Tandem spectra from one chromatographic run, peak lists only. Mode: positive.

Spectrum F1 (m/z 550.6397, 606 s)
BIG PEAKS (30-100%)	298.348
MID-SIZE PEAKS (10-30%)	90.976 196.071 218.978 284.294 296.329 305.997 316.189 534.526 549.020

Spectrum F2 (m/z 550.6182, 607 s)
BIG PEAKS (30-100%)	298.349
MID-SIZE PEAKS (10-30%)	80.949 243.944 277.114 280.871 299.352 434.880 482.977 504.923 547.498

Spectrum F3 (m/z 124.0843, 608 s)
BIG PEAKS (30-100%)	124.087
SMALL PEAKS (0-10%)	83.062 84.055

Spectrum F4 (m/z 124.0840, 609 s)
BIG PEAKS (30-100%)	124.087
SMALL PEAKS (0-10%)	83.061 84.041

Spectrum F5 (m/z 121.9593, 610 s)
BIG PEAKS (30-100%)	82.064

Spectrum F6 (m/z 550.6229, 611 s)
BIG PEAKS (30-100%)	550.628
MID-SIZE PEAKS (10-30%)	298.348
SMALL PEAKS (0-10%)	226.953 243.939 284.298 296.292 299.353 534.526 536.549 548.528

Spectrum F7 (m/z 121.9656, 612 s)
BIG PEAKS (30-100%)	121.966
MID-SIZE PEAKS (10-30%)	122.096
SMALL PEAKS (0-10%)	122.063

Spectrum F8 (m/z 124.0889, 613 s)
BIG PEAKS (30-100%)	124.087
SMALL PEAKS (0-10%)	83.059 107.060 115.963

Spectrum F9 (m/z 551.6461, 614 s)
BIG PEAKS (30-100%)	298.350
MID-SIZE PEAKS (10-30%)	80.941 162.914 226.961 315.193 462.230 481.160 547.894 548.304
SMALL PEAKS (0-10%)	284.303

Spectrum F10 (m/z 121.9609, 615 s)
BIG PEAKS (30-100%)	84.052

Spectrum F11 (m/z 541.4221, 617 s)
BIG PEAKS (30-100%)	541.423
MID-SIZE PEAKS (10-30%)	287.198
SMALL PEAKS (0-10%)	198.897 199.136 200.950 226.952 336.927 430.268 457.000 475.155

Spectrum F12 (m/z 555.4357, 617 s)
BIG PEAKS (30-100%)	287.195 552.637 555.438
MID-SIZE PEAKS (10-30%)	158.961 217.929 226.954 284.816 288.205 536.531 551.631

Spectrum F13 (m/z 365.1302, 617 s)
BIG PEAKS (30-100%)	90.976 158.964 226.952 365.134
SMALL PEAKS (0-10%)	95.046 129.988 227.027 227.083 228.962 361.242

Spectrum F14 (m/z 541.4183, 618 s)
BIG PEAKS (30-100%)	541.422
MID-SIZE PEAKS (10-30%)	287.200
SMALL PEAKS (0-10%)	200.962 226.956 272.124 288.197 336.933 457.985 485.839 538.512

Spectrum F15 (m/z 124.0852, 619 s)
BIG PEAKS (30-100%)	124.087
SMALL PEAKS (0-10%)	83.061 99.102 107.063

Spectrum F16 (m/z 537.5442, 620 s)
BIG PEAKS (30-100%)	282.279 287.196
MID-SIZE PEAKS (10-30%)	200.952 288.206
SMALL PEAKS (0-10%)	252.023 281.300 283.287 299.310 404.976 535.297

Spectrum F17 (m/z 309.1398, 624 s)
BIG PEAKS (30-100%)	90.978 129.982 158.962 172.985 184.887 250.152 256.923 307.114 307.160

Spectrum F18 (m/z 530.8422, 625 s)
BIG PEAKS (30-100%)	226.953
MID-SIZE PEAKS (10-30%)	90.978 158.965
SMALL PEAKS (0-10%)	190.975 211.036 226.918 227.953 256.964 268.958 431.430

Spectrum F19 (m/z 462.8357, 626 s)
BIG PEAKS (30-100%)	90.976 158.965 226.953
MID-SIZE PEAKS (10-30%)	158.945 227.958 460.282
SMALL PEAKS (0-10%)	148.010 195.970 218.987 330.984

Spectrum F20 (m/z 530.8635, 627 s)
BIG PEAKS (30-100%)	226.952
MID-SIZE PEAKS (10-30%)	90.975 158.966
SMALL PEAKS (0-10%)	216.929 327.030 341.978 397.018 528.429 529.278 530.856

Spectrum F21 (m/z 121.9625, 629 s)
BIG PEAKS (30-100%)	121.965
SMALL PEAKS (0-10%)	103.956

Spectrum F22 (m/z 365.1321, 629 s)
BIG PEAKS (30-100%)	90.977 158.965 226.951 365.132
SMALL PEAKS (0-10%)	227.955 228.938 294.943 295.088 319.194 320.875

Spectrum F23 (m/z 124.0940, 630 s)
BIG PEAKS (30-100%)	83.059 84.056

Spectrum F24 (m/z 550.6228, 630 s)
BIG PEAKS (30-100%)	550.629
MID-SIZE PEAKS (10-30%)	298.347
SMALL PEAKS (0-10%)	97.105 299.349 310.858 414.968 419.240 505.553 509.009 547.338

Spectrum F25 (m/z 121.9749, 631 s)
BIG PEAKS (30-100%)	108.069

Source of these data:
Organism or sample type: Homo sapiens
Instrument: impact
Preparation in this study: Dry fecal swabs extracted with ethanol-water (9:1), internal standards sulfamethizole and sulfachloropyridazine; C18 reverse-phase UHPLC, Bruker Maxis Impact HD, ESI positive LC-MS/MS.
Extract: ethanol-water (9:1)
Time: day 6
Method: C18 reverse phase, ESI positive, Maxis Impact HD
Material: feces
Clinical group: healthy
Dataset: Malawi Legume Study
